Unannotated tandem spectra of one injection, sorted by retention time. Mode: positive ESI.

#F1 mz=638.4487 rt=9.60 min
strong (>30%): 638.4476
medium (5-30%): 636.4701 635.9828 635.4211 572.4148 383.8583 340.2270 283.2626 249.2020
weak (<5%): 635.9261 569.3826 525.1902 471.1876 460.8334 438.9570 391.2908 385.0155 367.0953 351.2635 348.2106 341.1356 327.2953 311.2893 247.1993 190.1323 183.2098 108.0842 85.0992

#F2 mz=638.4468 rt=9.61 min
strong (>30%): 638.4459
medium (5-30%): 636.4276 635.9728 635.4299 570.3939 501.3832 335.1458 283.2624 267.1202
weak (<5%): 636.3691 635.6370 599.2894 597.9766 461.0781 454.2804 350.1555 309.1668 284.2688 258.2024 249.1955 245.0777 217.0447 203.0505 192.9914 127.1458 123.0388 97.1010 82.9449

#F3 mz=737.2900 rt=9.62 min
strong (>30%): 570.3802 569.3813
medium (5-30%): 735.4849 735.3901 734.5635 734.0231 733.5816 727.5642 716.8331 705.7984 617.3307 603.2960 571.3933 556.4224 467.2254 458.2672 457.2505 445.2673 338.2009 325.8812 316.1544 274.9620 270.0561 240.1253 151.0987 145.0519 123.0413 99.0818

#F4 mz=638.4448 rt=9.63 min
strong (>30%): 638.4443
medium (5-30%): 636.5665 636.4623 635.9658 635.6753 635.4520 634.6645 569.3730 489.1382 366.2206 329.1695 323.0816 301.1373 284.2663 275.7298 274.1853 271.1149 259.1362 229.1276 219.2112 204.1542 167.0758 161.0217 97.1038 90.9771
weak (<5%): 543.3105 360.8520 273.1549

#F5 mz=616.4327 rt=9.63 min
strong (>30%): 616.4366 558.0155 540.0076 477.9897 455.9870 413.9766 393.9676 331.9556 269.9372 245.9342
medium (5-30%): 415.9711 395.9652 391.9733 373.9656 351.9602 311.9452 291.9414 289.9404 288.9296 287.9477 274.9323 267.9398 250.9112 248.9152 246.9214 229.9191 227.9247 225.9337

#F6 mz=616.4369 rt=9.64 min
strong (>30%): 616.4334 540.0054 477.9915
medium (5-30%): 558.0203 475.9891 455.9851 413.9762 393.9737 351.9602 331.9518 329.9580 309.9527 292.9243 290.9279 289.9448 287.9441 274.9329 269.9343 267.9425 250.9144 247.9348 246.9219 245.9346 232.9220 229.9222 227.9251 225.9307 212.9172

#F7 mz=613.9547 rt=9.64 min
strong (>30%): 611.9747 611.4412 611.2819 610.9147 569.3904 559.5040 558.0261 521.3080 499.2322 482.1641 449.3030 445.0531 429.7997 409.7386 375.2211 374.1775 374.1037 373.2372 365.1825 355.0691 327.1180 313.1573 299.1984 283.2586 281.1403 226.0249 215.1433 117.0900

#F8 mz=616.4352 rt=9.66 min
strong (>30%): 616.4356 558.0074 540.0062 477.9908 475.9930 455.9904 393.9759 331.9543 247.9327 243.9419 227.9239
medium (5-30%): 416.9546 413.9769 373.9632 351.9651 311.9435 309.9494 290.9252 289.9419 288.9291 287.9489 269.9389 246.9193 232.9223 228.9072 226.9130 212.9144 204.9673

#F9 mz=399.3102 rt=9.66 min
strong (>30%): 399.3059
medium (5-30%): 397.3016
weak (<5%): 397.4561 397.3501 396.9756 394.9434 387.7290 386.8492 383.4372 378.9954 378.0042 373.9565 369.1319 357.9922 341.1609 299.3385 251.2747 217.1545 209.0767 195.1037 190.9015 171.0641 158.9569 148.9669 133.9778 131.0778 115.9660 87.0414

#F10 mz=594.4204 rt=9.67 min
strong (>30%): 594.4222
medium (5-30%): 592.4250 591.5934 591.4254 551.0501 429.2909 429.2154 423.1053 367.1399 349.1953 347.3380 323.7265 314.3288 310.3127 293.2601 291.1897 283.2664 256.0352 251.1230 237.1129 228.2137 219.0061 203.0513 189.1610 188.9028 153.0432 151.1530 149.0724

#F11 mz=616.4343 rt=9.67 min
strong (>30%): 616.4419 558.0192 540.0080 477.9799 475.9905 393.9791
medium (5-30%): 455.9868 413.9805 351.9626 349.9600 331.9545 311.9462 290.9215 289.9422 287.9416 269.9346 267.9433 254.9291 247.9314 245.9355 243.9414 232.9189 228.9126 227.9233 225.9292 223.9351 204.9752 182.9690

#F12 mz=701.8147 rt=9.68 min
strong (>30%): 701.8088
medium (5-30%): 699.9484 699.8284 699.5729 699.0134 698.5593 681.0665 667.7963 652.4440 575.5411 469.2406 460.3021 459.3198 447.3210 373.2727 365.2049 318.9036 305.8718 302.2132 301.1943 286.8615 268.8164 244.1822 206.1410 204.1544 196.1295 117.0860 117.0741

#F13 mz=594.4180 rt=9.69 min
strong (>30%): 594.4200
medium (5-30%): 592.5170 592.4656 592.4209 591.4543 591.3922 590.4059 552.9726 503.4024 427.1834 406.3272 355.0570 313.2861 312.3147 310.3167 308.3071 283.2592 281.2834 261.1368 247.0972 237.1039 234.1141 198.1469 188.1157 183.0943 163.0858 157.0941 95.0844

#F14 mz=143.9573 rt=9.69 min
strong (>30%): 131.9621 121.9655
medium (5-30%): 114.9526 103.9556
weak (<5%): 115.9624

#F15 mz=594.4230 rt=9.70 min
strong (>30%): 594.4198
medium (5-30%): 592.4355 591.4073 591.3184 590.6150 579.6077 477.2664 301.2157 283.2679 190.9052 175.1212 156.0903 151.1472 137.0586 108.0879
weak (<5%): 591.9520 591.5969 583.4483 569.1373 553.3748 430.2773 363.2414 357.2589 209.0749 205.0937 193.0693 183.1526 117.0863

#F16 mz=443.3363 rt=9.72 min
strong (>30%): 443.3321
medium (5-30%): 441.3532 441.3135 441.1323 381.1947 263.0062 173.0778 157.0870 135.0085 123.0408 80.0219
weak (<5%): 441.2805 385.1791 362.1414 323.9266 283.1185 274.1122 255.0932 213.1118 203.0159 146.0790 109.0622 104.9464

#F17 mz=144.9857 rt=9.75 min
strong (>30%): 131.9613 121.9651
medium (5-30%): 144.9823
weak (<5%): 133.9551 132.9620 122.1525 115.0614

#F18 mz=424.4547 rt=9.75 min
strong (>30%): 424.4504
medium (5-30%): 422.1928 387.1718 365.2065 325.1201 317.9648 312.1033 308.1828 298.1386 295.1591 282.2734 268.2817 256.0621 247.0228 237.1067 227.9734 219.0405 207.0166 200.1952 186.2153 179.0691 143.0125 123.0469 93.0688

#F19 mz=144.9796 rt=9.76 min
strong (>30%): 144.9812 131.9618 121.9656
weak (<5%): 133.9623 123.9691

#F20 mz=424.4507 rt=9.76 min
strong (>30%): 424.4508
medium (5-30%): 421.2141 410.2684 382.9436 360.7912 197.1283 195.0809 135.0025 123.0433
weak (<5%): 395.0825 298.3044 265.1047 260.9618 258.8397 258.1699 256.2744 240.9789 237.1069 231.2106 227.1643 216.0913 200.2023 191.1690 178.9991 163.0732 160.9527 157.9759 117.9641

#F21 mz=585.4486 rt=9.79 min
strong (>30%): 585.4483
medium (5-30%): 583.3069 564.5166 558.0103 527.4587 453.1957 267.1750 247.1473 210.9157 193.0742
weak (<5%): 583.5208 583.3821 582.0558 526.2574 485.0023 413.1147 386.9872 376.0553 329.1534 327.1400 325.1589 298.2195 260.0897 213.1116 207.9765 190.9014 133.0836 80.9471

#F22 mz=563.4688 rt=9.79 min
strong (>30%): 237.1131 209.1189
medium (5-30%): 563.4739 561.4608 561.4037 535.9269 521.8760 508.3937 507.3989 433.1771 393.1958 361.2613 344.2540 313.2271 312.9772 310.3156 309.3250 295.2529 295.1595 294.1838 293.1724 282.2765 253.0976 223.0724 210.1227 191.0936 152.0816 149.0974

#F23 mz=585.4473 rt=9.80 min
strong (>30%): 585.4494
medium (5-30%): 419.3259
weak (<5%): 583.2853 578.0062 558.0072 551.2005 529.3846 528.3673 467.3094 456.9937 440.2524 393.9762 389.1365 367.1637 355.0137 337.1557 321.1940 287.9585 281.1338 267.1583 261.1361 237.1084 229.2223 217.1101 179.0758 170.0514 133.0826 117.0893

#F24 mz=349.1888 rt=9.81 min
strong (>30%): 349.1844
medium (5-30%): 347.1791 173.0107 123.1279
weak (<5%): 347.2515 333.2003 331.1903 237.1079 209.0900 201.0398 181.0589 172.9871 167.0335 144.9573 115.9675 80.9509

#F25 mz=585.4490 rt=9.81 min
strong (>30%): 585.4498
weak (<5%): 583.8801 583.3750 583.2751 583.2281 582.4773 582.3976 558.0182 529.3994 521.5087 419.3198 391.9695 352.1761 339.1430 325.2235 308.2925 295.1538 286.0311 222.9994 217.1056 196.0688 193.0808 153.1043 135.0043 119.0115 99.0435 96.9206 80.9457

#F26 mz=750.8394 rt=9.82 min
strong (>30%): 750.8456 749.0338 748.5134 747.5576 747.4882 725.0392 587.4615 586.4586 585.4458 523.0435 497.3250 453.2810 431.7735 380.2387 366.3144 353.2833 289.0706 251.1311 244.1523 240.1135 237.0284 234.1848 215.1452 175.1377 173.0749 148.9541 117.0919 101.0872

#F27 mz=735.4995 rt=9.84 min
strong (>30%): 735.5041 733.5088 186.1203
medium (5-30%): 733.9908 732.4811 731.5345 729.6169 726.8837 723.8285 566.9028 563.3835 523.3715 516.8425 508.3795 467.3074 443.3494 397.1866 369.2557 322.1938 314.1931 306.2029 204.1502 197.0782 173.0476 161.0925 123.0403 117.0923 101.0970

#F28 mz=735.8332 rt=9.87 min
strong (>30%): 735.8364
medium (5-30%): 733.9952 733.5554 732.9891 732.5864 730.5066 714.1666 641.9272 632.9619 496.3466 448.3012 447.0039 437.2731 428.2445 427.2434 423.2650 409.7543 401.1973 392.2691 368.2876 360.7570 343.1342 295.0391 267.1752 215.1383 190.8965 163.1362 118.1004

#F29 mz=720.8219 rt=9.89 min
strong (>30%): 720.8303 718.4930
medium (5-30%): 719.0095 718.6877 718.4441 718.3914 717.8018 623.4255 531.1945 471.3399 442.2094 420.9635 392.3082 391.2632 386.9836 342.1369 297.9217 258.0259 247.8253 233.1806 216.1147 179.1448 175.1355 161.0045 159.1408 147.0890 108.0852 101.0704

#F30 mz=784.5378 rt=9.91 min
strong (>30%): 784.5323 782.7903 782.2910
medium (5-30%): 782.8794 782.5661 782.1401 782.0336 780.6777 675.4483 674.9333 621.3177 598.8932 596.0684 584.4062 503.0773 499.2349 496.8493 466.7931 438.2943 383.2674 310.8789 231.0429 207.8581 197.0776 195.0688 137.1064 123.0384 87.0818

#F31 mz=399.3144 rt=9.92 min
strong (>30%): 397.3177 397.2847 379.0022 378.0033 367.9999 334.9355 330.1818 323.1096 259.9873 251.9642 250.9162 183.0037 131.0811 115.9628
medium (5-30%): 397.1778 377.0156 269.9711 210.9244 197.9912 175.1070 172.9984 168.0201 166.9182 152.9591 121.0588 116.9708 114.0675 113.9471

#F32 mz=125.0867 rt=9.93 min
strong (>30%): 125.0873 125.0837
medium (5-30%): 115.9644 112.9476 83.0593

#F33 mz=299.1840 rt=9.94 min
strong (>30%): 299.1842
medium (5-30%): 297.2433 297.1745 296.8867 259.0010 255.0948 229.0439 172.9803 167.0673 162.1094 143.9551 139.1050 89.0586 83.0856

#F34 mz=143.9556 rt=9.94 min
strong (>30%): 131.9607 121.9655
medium (5-30%): 130.9615 117.9776 86.0571
weak (<5%): 122.9695 121.9350 114.9560 103.9540 102.0658 74.9385

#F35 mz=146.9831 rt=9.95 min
strong (>30%): 146.9800 133.9602 123.9631
medium (5-30%): 134.9584 131.9570 131.0714 114.9478
weak (<5%): 121.9603 117.9530

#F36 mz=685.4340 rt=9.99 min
strong (>30%): 685.4413
medium (5-30%): 683.5190 276.1545 248.1640 175.1354
weak (<5%): 683.4833 683.3765 683.1427 627.2485 598.3714 533.1724 525.8519 522.6385 508.0737 486.2934 424.2650 419.2521 286.8591 279.6917 276.8519 269.1566 238.1140 217.1160 190.8925 181.0538 173.0798 99.0453 81.0262

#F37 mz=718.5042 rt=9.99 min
strong (>30%): 718.5081 716.5042 716.0185
medium (5-30%): 715.8101 715.6957 715.6193 715.4594 715.3691 714.8098 652.7818 604.4059 561.3535 549.3799 521.2727 499.0175 495.2637 449.2361 358.1583 320.8691 306.2036 273.1909 271.1128 219.1348 175.1302 175.0234 123.0457 88.0468 87.0410

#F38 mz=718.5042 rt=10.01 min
strong (>30%): 718.4946
medium (5-30%): 716.6337 715.8552 715.5619 664.4396 663.4584 607.3741 582.3647 551.3198 538.5356 528.3463 506.3652 495.2481 439.2590 439.2032 430.3097 419.2969 418.3361 413.1774 359.2341 331.2230 327.0766 311.2929 302.2090 207.0406 195.8052 158.9642 81.0250

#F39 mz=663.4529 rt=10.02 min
strong (>30%): 663.4561 551.3312 495.2644 383.1408
medium (5-30%): 660.4589 659.9216 618.0497 609.3875 608.3939 607.3884 553.3288 552.3339 497.2855 496.2609 495.3237 495.1583 489.3119 440.2092 439.2090 419.3465 401.2932 367.1821 328.0815 327.0750 309.1362 300.8561 264.9935 251.0466

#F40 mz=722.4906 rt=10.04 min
strong (>30%): 686.4442 685.4380
medium (5-30%): 720.8307 719.5098 719.0096 718.4966 664.4565 663.4581 607.3958 552.3339 551.3197 496.2688 495.2708
weak (<5%): 722.4854 720.4044 720.0085 687.4536 657.5025 608.4008 500.2974 441.2101 439.2045 349.2038 331.0813 327.0725 325.2173

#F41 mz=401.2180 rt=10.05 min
strong (>30%): 399.3090
medium (5-30%): 399.2564 389.7084 378.0126 366.2345 358.9863 355.1751 354.6672 353.6909 353.1735 352.6786 337.9807 264.0486 264.0269 247.9304 230.0679 221.1521 192.1447 171.9911 150.9600 118.9671 115.9609 83.0865
weak (<5%): 387.0050 355.9594 354.1605 220.1066 209.0735

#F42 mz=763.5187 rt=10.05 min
strong (>30%): 101.0702
medium (5-30%): 763.5126 760.5317 707.4857 706.4788 706.1591 691.5052 619.8654 590.3909 563.3785 479.4030 451.1130 446.2760 409.2613 402.0626 345.2041 339.8871 332.0258 329.1575 291.8621 291.2112 267.1253 247.8260 233.8067 102.0733 101.1007 100.0774 98.0692

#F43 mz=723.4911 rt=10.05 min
strong (>30%): 685.4365
medium (5-30%): 721.1529 686.4412 664.4574 663.4592 607.3942 551.3300 495.2684
weak (<5%): 721.8192 721.4999 720.8226 687.4465 665.4593 608.3934 552.3265 496.2868 439.2051 327.0817

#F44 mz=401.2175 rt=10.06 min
strong (>30%): 399.3083 352.6771
medium (5-30%): 399.2074 390.2082 387.0046 378.9986 378.0003 369.0003 367.9976 357.9959 354.6848 354.1771 353.6792 353.1822 230.0533 149.9857 115.9611
weak (<5%): 391.2104 390.7033 389.6973 388.0017 381.9412 380.0017 360.1935 358.9931 353.9452 303.1274 278.0855

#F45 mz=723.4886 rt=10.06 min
strong (>30%): 686.4411 685.4369
medium (5-30%): 664.4595 663.4515 607.3921 551.3253 495.2625 439.2047
weak (<5%): 721.4995 720.8214 687.4426 608.4000 552.3319 440.2013 383.1439 327.0770

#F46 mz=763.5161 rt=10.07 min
strong (>30%): 101.0702
medium (5-30%): 760.1756 115.0475 102.0750
weak (<5%): 761.4692 760.7045 759.8486 741.1714 706.8034 706.1425 678.9557 647.4325 607.3833 562.3877 524.2104 504.8823 477.5527 439.2068 430.4829 365.0756 311.3020 307.0793 247.1203 229.1290 186.1318 139.0775 114.9656 101.0439

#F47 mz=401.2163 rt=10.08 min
strong (>30%): 399.3078 377.9992 352.6774
medium (5-30%): 399.2639 390.2048 389.7085 387.0102 380.7010 379.9974 378.9908 377.0011 368.9891 367.9953 360.1892 354.1784 353.6790 353.1809 117.9559
weak (<5%): 373.1907 360.6813 358.9879 357.9965 357.0021 344.0191 338.9947 325.1480 267.1221 147.1165

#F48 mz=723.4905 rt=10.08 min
strong (>30%): 686.4395 685.4351
medium (5-30%): 664.4537 663.4562 607.3953 551.3269 495.2658
weak (<5%): 721.8305 721.5052 721.1531 687.4500 552.3330 496.2709 439.1998 383.1432

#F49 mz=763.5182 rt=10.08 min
strong (>30%): 101.0702
medium (5-30%): 706.4964 699.0068 417.7628 417.2753 405.2569 397.3077 175.1315 102.0743
weak (<5%): 761.5385 760.3292 759.5964 759.5411 721.0361 706.3150 706.1519 705.9789 685.4567 663.4554 612.9716 552.3981 396.3293 386.2602 384.7461 369.3183 361.1737 264.1779 124.0461

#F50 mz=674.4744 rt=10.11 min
strong (>30%): 672.5001 672.0161 671.4474 670.6472 633.0040 617.1503 615.5045 603.5402 575.9982 461.1248 435.7333 354.9923 339.1797 337.2081 323.9146 317.1520 305.1656 253.8256 248.1592 247.0881 226.9560 223.0959 197.0732 195.0983 179.1369 137.0559 125.0887 125.0005

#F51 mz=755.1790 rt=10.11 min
strong (>30%): 755.1887
medium (5-30%): 753.5492 753.4665 752.4948 751.0358 750.8487 740.1769 723.5204 720.0016 688.9897 668.0755 663.4357 623.1015 605.2780 587.4064 565.4153 510.4400 469.2414 411.3117 401.1968 366.7630 352.1371 267.1245 248.8702 184.8956 168.1122 137.1348 117.0924
